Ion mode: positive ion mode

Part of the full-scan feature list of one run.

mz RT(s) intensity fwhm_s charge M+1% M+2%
154.974 72 1.7e1 5 - - -
223.065 72 1.2e1 10 - - -
414.022 73 3.1e1 7 - - -
839.112 73 1.3e1 7 - - -
101.967 74 2.9e1 7 - - -
143.037 74 9.1e0 10 - - -
158.965 75 3.2e1 4 - - -
676.047 75 1.4e1 10 - - -
463.988 78 2.0e1 8 - - -
644.038 79 2.5e1 5 - - -
837.130 79 1.8e1 5 - - -
762.109 80 2.6e1 8 - - -
701.053 80 2.5e1 9 - - -
115.967 81 2.7e1 14 - - -
585.112 81 2.4e1 11 - - -
101.966 82 3.1e1 10 - - -
628.020 82 2.7e1 11 - - -
189.043 82 2.0e1 10 - - -
100.510 82 1.2e1 10 - - -
674.043 83 2.1e1 10 - - -
138.058 83 1.9e1 22 - - -
276.003 84 3.0e1 6 - - -
186.979 84 2.4e1 7 - - -
134.045 85 1.3e1 9 - - -
297.088 86 2.8e1 10 - - -
504.170 88 2.5e1 6 - - -
679.016 88 2.1e1 3 - - -
291.968 88 1.5e1 14 - - -
101.045 89 3.3e1 5 - - -
157.017 89 3.1e1 6 - - -
1003.009 89 3.0e1 5 - - -
997.021 89 1.6e1 7 - - -
926.058 90 3.0e1 7 - - -
1428.033 90 2.4e1 4 - - -
1059.914 90 1.3e1 7 - - -
466.983 91 2.8e1 9 - - -
708.025 91 2.2e1 11 - - -
959.986 92 3.1e1 8 - - -
629.031 92 1.4e1 4 - - -
253.964 93 1.5e1 12 - - -
127.043 93 1.4e1 7 - - -
186.983 94 2.9e1 7 - - -
289.987 94 2.2e1 9 - - -
131.058 97 3.0e1 3 - - -
476.022 97 1.9e1 6 - - -
142.995 97 1.8e1 7 - - -
157.978 97 1.6e1 11 - - -
117.961 97 1.3e1 7 - - -
398.994 97 1.3e1 9 - - -
211.969 98 2.3e1 5 - - -
224.978 98 2.1e1 7 - - -
494.987 98 1.8e1 9 - - -
324.978 98 1.6e1 5 - - -
189.042 98 1.5e1 10 - - -
413.016 98 1.5e1 9 - - -
294.983 98 1.3e1 5 - - -
446.901 98 1.1e1 5 - - -
187.959 98 8.5e0 7 - - -
108.962 98 8.1e0 6 - - -
102.055 98 7.1e0 10 - - -
113.942 98 6.1e0 10 - - -
147.079 99 2.4e1 7 - - -
297.086 99 2.3e1 14 - - -
545.632 99 2.3e1 9 - - -
281.058 99 2.2e1 12 - - -
510.111 99 1.7e1 13 - - -
216.970 99 1.5e1 7 - - -
146.963 99 9.1e0 9 - - -
546.131 100 3.2e1 6 - - -
258.986 100 1.5e1 8 - - -
289.996 100 1.1e1 10 - - -
217.968 101 2.4e1 6 - - -
160.110 101 1.7e1 7 - - -
145.049 101 1.5e1 13 - - -
496.986 101 1.4e1 9 - - -
134.049 101 1.1e1 8 - - -
139.005 102 1.8e1 9 - - -
137.968 102 1.7e1 8 - - -
178.039 102 1.4e1 4 - - -
182.968 103 1.5e1 7 - - -
147.955 103 1.3e1 10 - - -
142.997 104 3.2e1 9 - - -
223.069 104 1.4e1 8 - - -
146.958 104 1.0e1 8 - - -
158.964 105 2.9e1 6 - - -
139.989 105 2.5e1 9 - - -
114.959 105 2.0e1 17 - - -
236.960 105 1.7e1 13 - - -
117.967 106 2.0e1 9 - - -
147.078 106 1.8e1 19 - - -
442.122 106 1.2e1 10 - - -
163.061 107 2.7e1 5 - - -
732.068 107 2.6e1 5 - - -
185.987 107 1.9e1 7 - - -
110.982 107 6.2e0 9 - - -
133.052 108 2.4e1 7 - - -
619.220 108 1.8e1 10 - - -
427.141 108 1.4e1 8 - - -
100.958 108 9.1e0 9 - - -
425.109 109 3.1e1 4 - - -
747.225 109 2.4e1 5 - - -
298.095 109 1.3e1 12 - - -
782.259 110 3.0e1 5 - - -
115.040 110 2.9e1 9 - - -
138.979 110 2.5e1 9 - - -
133.974 110 1.5e1 16 - - -
223.066 111 1.4e1 11 - - -
113.967 112 1.3e1 7 - - -
920.253 113 2.5e1 8 - - -
495.973 114 2.6e1 5 - - -
116.071 115 1.2e1 11 - - -
399.051 116 1.8e1 4 - - -
685.185 117 3.2e1 6 - - -
352.068 117 2.7e1 12 - - -
147.959 117 9.1e0 9 - - -
426.123 118 2.9e1 4 - - -
145.053 118 2.2e1 6 - - -
307.018 119 1.0e1 4 - - -
113.969 121 1.3e1 9 - - -
127.042 121 1.2e1 10 - - -
241.160 123 2.2e1 9 - - -
254.991 123 1.4e1 9 - - -
377.864 123 4.1e0 7 - - -
138.064 124 5.1e0 6 - - -
232.984 125 2.9e1 4 - - -
438.123 128 3.0e1 7 - - -
229.158 128 2.4e1 7 - - -
236.952 128 1.0e1 12 - - -
613.167 129 1.3e1 6 - - -
113.943 129 9.1e0 8 - - -
460.236 130 2.0e1 9 - - -
140.956 131 2.9e1 21 - - -
300.863 131 9.1e0 8 - - -
130.971 133 1.3e1 7 - - -
154.970 134 2.9e1 15 - - -
434.088 134 1.3e1 5 - - -
112.959 134 6.1e0 8 - - -
176.974 135 1.8e1 7 - - -
171.993 135 1.5e1 7 - - -
126.973 135 1.2e1 13 - - -
113.966 137 2.1e1 11 - - -
135.970 137 1.2e1 6 - - -
121.068 137 9.1e0 10 - - -
203.061 138 2.0e1 7 - - -
286.142 138 2.0e1 6 - - -
124.959 138 8.1e0 8 - - -
142.996 139 3.1e1 13 - - -
128.955 139 1.5e1 29 - - -
613.174 139 8.1e0 9 - - -
221.081 139 7.1e0 11 - - -
124.964 139 6.1e0 10 - - -
184.026 141 1.2e1 6 - - -
148.065 142 2.8e1 5 - - -
100.961 142 1.3e1 8 - - -
493.991 143 1.3e1 6 - - -
320.007 143 1.2e1 7 - - -
196.000 144 4.1e0 8 - - -
101.012 145 1.7e1 9 - - -
211.439 145 5.1e0 8 - - -
297.083 146 1.9e1 17 - - -
144.968 146 1.2e1 8 - - -
138.055 147 2.4e1 4 - - -
111.020 147 1.1e1 19 - - -
125.967 148 2.8e1 29 - - -
114.961 148 1.9e1 11 - - -
102.508 148 8.1e0 20 - - -
391.287 148 8.1e0 14 - - -
380.841 148 8.1e0 12 - - -
105.963 148 4.1e0 11 - - -
154.969 149 2.3e1 8 - - -
103.967 150 1.1e1 6 - - -
116.971 151 1.0e1 8 - - -
298.866 151 7.7e0 12 - - -
130.973 152 1.8e1 9 - - -
156.970 153 1.1e1 9 - - -
100.959 154 1.3e1 15 - - -
153.128 154 6.1e0 12 - - -
121.957 154 4.1e0 10 - - -
135.973 155 1.5e1 21 - - -
523.986 155 1.3e1 5 - - -
130.969 155 9.1e0 6 - - -
538.132 156 8.1e0 11 - - -
185.998 157 9.1e0 8 - - -
195.998 157 3.9e0 9 - - -
137.967 158 2.6e1 46 - - -
147.955 159 1.4e1 13 - - -
298.090 159 6.3e0 10 - - -
236.949 160 1.1e1 9 - - -
109.967 160 8.1e0 16 - - -
223.991 161 1.2e1 11 - - -
112.079 162 1.0e1 8 - - -
135.976 163 1.4e1 6 - - -
177.057 163 1.4e1 5 - - -
103.964 163 6.1e0 9 - - -
158.087 164 2.9e1 15 - - -
128.956 164 1.2e1 14 - - -
166.091 166 8.1e0 10 - - -
142.994 167 2.6e1 7 - - -
153.964 167 1.3e1 8 - - -
195.916 167 8.1e0 5 - - -
463.046 169 1.1e1 6 - - -
401.756 169 5.1e0 7 - - -
145.053 170 3.2e1 4 - - -
176.971 170 1.8e1 7 - - -
127.046 170 1.4e1 5 - - -
178.991 171 1.7e1 17 - - -
297.095 172 1.5e1 8 - - -
130.970 173 1.2e1 20 - - -
112.960 174 1.1e1 9 - - -
133.976 175 2.8e1 8 - - -
182.966 175 2.1e1 34 - - -
307.085 175 1.6e1 12 - - -
128.957 175 9.1e0 7 - - -
186.988 178 1.9e1 7 - - -
382.853 178 8.1e0 8 - - -
188.984 179 7.9e0 9 - - -
108.520 179 6.1e0 15 - - -
211.432 179 5.1e0 7 - - -
101.013 181 2.0e1 13 - - -
267.903 181 1.2e1 8 - - -
100.959 181 9.1e0 10 - - -
444.758 181 5.1e0 13 - - -
126.972 182 9.7e0 17 - - -
147.953 183 1.7e1 10 - - -
108.967 183 1.4e1 7 - - -
116.971 183 8.1e0 8 - - -
298.867 183 8.1e0 12 - - -
125.966 185 2.0e1 32 - - -
141.994 185 9.7e0 8 - - -
297.093 186 1.8e1 7 - - -
185.990 186 1.4e1 7 - - -
147.959 186 1.2e1 5 - - -
124.961 186 1.1e1 30 - - -
101.011 187 2.4e1 21 - - -
297.087 187 1.7e1 13 - - -
182.964 188 2.2e1 8 - - -
154.970 189 2.9e1 14 - - -
127.045 189 9.1e0 9 - - -
313.913 189 5.1e0 6 - - -
221.094 191 2.4e1 3 - - -
146.066 191 2.2e1 11 - - -
100.960 191 1.5e1 10 - - -
111.023 191 8.8e0 6 - - -
108.965 192 1.9e1 9 - - -
380.844 192 1.1e1 10 - - -
439.119 192 1.0e1 7 - - -
386.855 192 8.3e0 13 - - -
155.970 192 7.1e0 9 - - -
130.975 193 1.4e1 7 - - -
485.144 193 7.1e0 7 - - -
141.959 194 3.2e1 15 - - -
178.994 194 1.4e1 7 - - -
119.962 194 1.2e1 22 - - -
144.967 194 9.1e0 8 - - -
108.516 195 7.1e0 8 - - -
211.433 196 6.1e0 7 - - -
145.053 200 2.2e1 12 - - -
714.095 201 2.3e1 7 - - -
449.080 203 3.2e1 6 - - -
141.963 207 2.7e1 7 - - -
111.021 208 2.2e1 7 - - -
156.980 209 1.0e1 10 - - -
119.964 210 1.6e1 8 - - -
135.974 210 1.3e1 8 - - -
128.955 210 1.2e1 7 - - -
459.032 211 2.2e1 8 - - -
767.050 211 1.0e1 10 - - -
182.966 213 1.9e1 10 - - -
130.970 213 1.7e1 12 - - -
112.961 214 1.1e1 11 - - -
141.959 215 3.2e1 7 - - -
381.030 215 2.1e1 3 - - -
119.958 216 1.2e1 5 - - -
155.971 216 8.1e0 6 - - -
185.927 216 8.1e0 5 - - -
139.992 217 2.6e1 29 - - -
113.969 217 2.3e1 10 - - -
128.956 217 1.3e1 5 - - -
126.969 217 1.1e1 8 - - -
108.516 217 9.1e0 7 - - -
415.165 217 9.1e0 7 - - -
101.012 218 2.7e1 8 - - -
125.968 218 2.5e1 15 - - -
182.961 218 1.5e1 7 - - -
135.971 218 1.2e1 9 - - -
100.962 219 1.1e1 4 - - -
102.509 219 9.1e0 4 - - -
146.065 220 1.9e1 22 - - -
111.020 220 1.7e1 8 - - -
707.077 222 1.4e1 8 - - -
832.637 223 3.2e1 4 - - -
848.131 223 2.6e1 4 - - -
108.965 224 1.5e1 21 - - -
125.965 228 1.5e1 9 - - -
116.973 228 1.0e1 10 - - -
145.054 229 3.2e1 4 - - -
492.048 229 2.3e1 5 - - -
459.054 229 1.3e1 6 - - -
187.929 229 1.1e1 10 - - -
414.166 230 1.7e1 7 - - -
100.961 231 1.8e1 11 - - -
126.973 231 1.1e1 10 - - -
182.966 232 1.7e1 11 - - -
548.060 232 1.6e1 13 - - -
130.066 233 1.0e1 6 - - -
142.994 234 2.7e1 6 - - -
552.043 234 1.2e1 4 - - -
108.518 234 6.1e0 8 - - -
135.972 235 1.5e1 15 - - -
124.961 236 1.0e1 11 - - -
506.031 238 2.8e1 5 - - -
678.099 238 2.0e1 6 - - -
182.962 238 1.9e1 9 - - -
355.552 238 1.5e1 4 - - -
1115.183 239 2.8e1 7 - - -
503.024 239 1.6e1 6 - - -
128.952 239 1.4e1 17 - - -
130.970 239 1.4e1 6 - - -
146.067 240 8.1e0 9 - - -
102.510 242 9.1e0 6 - - -
142.991 243 2.4e1 13 - - -
550.040 243 1.2e1 9 - - -
185.989 243 7.7e0 5 - - -
546.063 244 2.0e1 12 - - -
125.969 245 1.7e1 24 - - -
300.095 245 7.1e0 8 - - -
101.509 247 2.7e1 14 - - -
108.964 247 1.6e1 21 - - -
110.982 247 1.0e1 6 - - -
158.002 247 1.0e1 7 - - -
147.070 247 6.1e0 9 - - -
114.971 248 1.9e1 5 - - -
207.069 249 3.2e1 6 - - -
113.966 249 2.8e1 14 - - -
112.962 249 1.0e1 6 - - -
102.506 249 9.1e0 5 - - -
137.970 250 2.9e1 11 - - -
178.995 250 1.5e1 13 - - -
552.053 250 9.1e0 6 - - -
124.964 251 8.1e0 6 - - -
182.966 252 2.5e1 12 - - -
126.971 252 1.1e1 13 - - -
147.951 253 1.2e1 7 - - -
129.055 256 2.6e1 8 - - -
719.060 256 2.4e1 10 - - -
662.110 256 2.2e1 7 - - -
528.240 262 2.7e1 4 - - -
108.963 263 1.6e1 16 - - -
101.011 264 2.9e1 19 - - -
207.067 264 1.2e1 6 - - -
113.964 267 2.9e1 7 - - -
114.968 267 1.9e1 10 - - -
130.971 267 1.0e1 7 - - -
185.929 267 6.1e0 6 - - -
146.962 268 6.1e0 7 - - -
140.954 269 3.2e1 5 - - -
153.961 269 1.0e1 6 - - -
139.987 270 2.9e1 11 - - -
147.951 270 1.4e1 9 - - -
158.009 270 8.1e0 7 - - -
182.967 271 2.7e1 16 - - -
119.962 271 2.0e1 4 - - -
116.972 271 1.3e1 9 - - -
112.956 271 7.1e0 4 - - -
179.066 271 5.1e0 8 - - -
1261.281 276 1.6e1 7 - - -
102.510 276 1.1e1 10 - - -
648.098 276 1.1e1 10 - - -
627.181 278 2.5e1 9 - - -
129.058 279 2.7e1 12 - - -
736.331 279 1.5e1 8 - - -
108.966 281 1.2e1 12 - - -
178.997 282 1.9e1 19 - - -
512.240 283 2.3e1 12 - - -
211.433 284 8.1e0 8 - - -
597.195 285 1.9e1 8 - - -
146.061 285 4.1e0 5 - - -
236.943 286 1.1e1 6 - - -
128.957 287 1.5e1 12 - - -
571.104 287 1.2e1 6 - - -
112.956 287 1.0e1 5 - - -
100.958 288 1.2e1 6 - - -
159.966 289 9.8e0 20 - - -
119.963 290 1.4e1 19 - - -
391.297 290 9.1e0 9 - - -
111.975 290 6.1e0 9 - - -
297.091 291 1.4e1 5 - - -
515.257 292 1.3e1 6 - - -
158.005 293 1.4e1 6 - - -
582.190 293 1.0e1 9 - - -
185.984 294 1.2e1 9 - - -
111.018 295 2.4e1 11 - - -
223.992 295 9.1e0 14 - - -
202.137 295 9.1e0 7 - - -
128.953 296 2.1e1 6 - - -
128.034 296 1.1e1 11 - - -
298.866 296 8.1e0 8 - - -
224.074 297 1.2e1 7 - - -
182.964 298 2.6e1 11 - - -
110.976 299 1.2e1 10 - - -
